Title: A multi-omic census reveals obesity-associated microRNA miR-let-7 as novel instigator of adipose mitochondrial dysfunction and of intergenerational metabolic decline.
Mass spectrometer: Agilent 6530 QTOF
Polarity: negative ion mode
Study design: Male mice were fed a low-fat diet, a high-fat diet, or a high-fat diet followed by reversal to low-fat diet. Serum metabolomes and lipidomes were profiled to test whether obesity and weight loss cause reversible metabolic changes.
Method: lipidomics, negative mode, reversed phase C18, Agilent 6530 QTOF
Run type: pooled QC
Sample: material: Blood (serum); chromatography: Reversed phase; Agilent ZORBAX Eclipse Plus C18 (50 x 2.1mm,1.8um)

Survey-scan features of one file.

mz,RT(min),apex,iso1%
717.034,11.65,1.3e3,-
308.006,11.65,1.1e3,-
1030.993,11.65,1.1e3,-
403.116,11.65,1.1e3,-
1012.984,11.65,1.1e3,-
440.995,11.65,1.9e3,-
504.130,11.65,1.1e3,-
101.002,11.66,2.3e3,-
441.253,11.66,1.2e3,-
159.076,11.67,2.4e3,-
783.027,11.67,1.5e3,-
302.999,11.67,1.3e3,-
449.005,11.68,1.8e3,-
551.207,11.68,1.4e3,-
288.016,11.70,3.1e3,-
520.966,11.70,2.3e3,-
142.116,11.70,1.3e3,-
909.001,11.70,1.2e3,-
139.005,11.70,1.1e3,-
423.135,11.70,1.5e3,-
233.030,11.70,1.3e3,-
274.962,11.70,1.2e3,-
769.002,11.71,1.2e3,-
197.964,11.71,1.1e3,-
102.936,11.71,1.1e3,-
221.000,11.72,1.5e3,-
493.021,11.72,1.2e3,-
656.888,11.72,1.1e3,-
234.976,11.72,1.1e3,-
181.067,11.73,1.3e3,-
319.228,11.73,1.2e3,-
880.041,11.73,1.1e3,-
217.121,11.74,2.4e3,-
389.028,11.74,2.2e3,-
711.017,11.74,1.3e3,-
352.214,11.74,1.3e3,-
139.010,11.74,1.2e3,-
827.009,11.74,1.1e3,-
339.200,11.74,1.1e3,-
469.200,11.75,1.9e3,-
219.005,11.75,1.4e3,-
303.001,11.75,1.4e3,-
212.099,11.75,1.3e3,-
633.224,11.75,1.2e3,-
100.999,11.75,2.0e3,-
611.008,11.75,1.6e3,-
297.079,11.75,1.3e3,-
401.131,11.75,1.2e3,-
179.057,11.76,1.8e3,-
225.995,11.76,1.8e3,-
415.305,11.76,1.5e3,-
732.994,11.76,1.3e3,-
155.005,11.77,2.7e3,-
146.968,11.77,1.6e3,-
113.071,11.78,3.0e3,-
447.024,11.78,2.8e3,-
551.216,11.78,1.6e3,-
221.002,11.78,1.4e3,-
859.009,11.78,1.2e3,-
340.124,11.79,1.4e3,-
270.089,11.79,1.1e3,-
311.168,11.80,1.7e3,-
195.082,11.80,1.2e3,-
553.032,11.80,1.9e3,-
611.014,11.81,1.5e3,-
469.267,11.82,1.3e3,-
465.014,11.83,1.2e3,-
499.167,11.83,1.1e3,-
381.224,11.83,1.1e3,-
307.999,11.84,1.7e3,-
693.007,11.84,1.3e3,-
489.283,11.84,1.3e3,-
139.006,11.84,1.2e3,-
1060.994,11.84,1.1e3,-
612.312,11.84,1.1e3,-
159.076,11.84,2.4e3,-
174.002,11.84,1.5e3,-
978.986,11.84,1.2e3,-
169.059,11.84,1.1e3,-
687.003,11.85,1.5e3,-
197.961,11.85,1.3e3,-
400.145,11.86,2.1e3,-
930.981,11.86,1.1e3,-
635.031,11.87,1.6e3,-
202.032,11.87,1.3e3,-
203.100,11.87,1.1e3,-
813.015,11.88,1.5e3,-
423.126,11.88,1.4e3,-
219.007,11.88,1.4e3,-
238.996,11.88,1.3e3,-
226.979,11.88,1.1e3,-
454.117,11.88,1.1e3,-
629.022,11.89,1.1e3,-
288.010,11.89,2.8e3,-
529.011,11.89,1.6e3,-
449.012,11.89,1.6e3,-
271.086,11.89,1.4e3,-
568.990,11.89,1.1e3,-
493.018,11.89,1.1e3,-
337.233,11.90,1.2e3,-
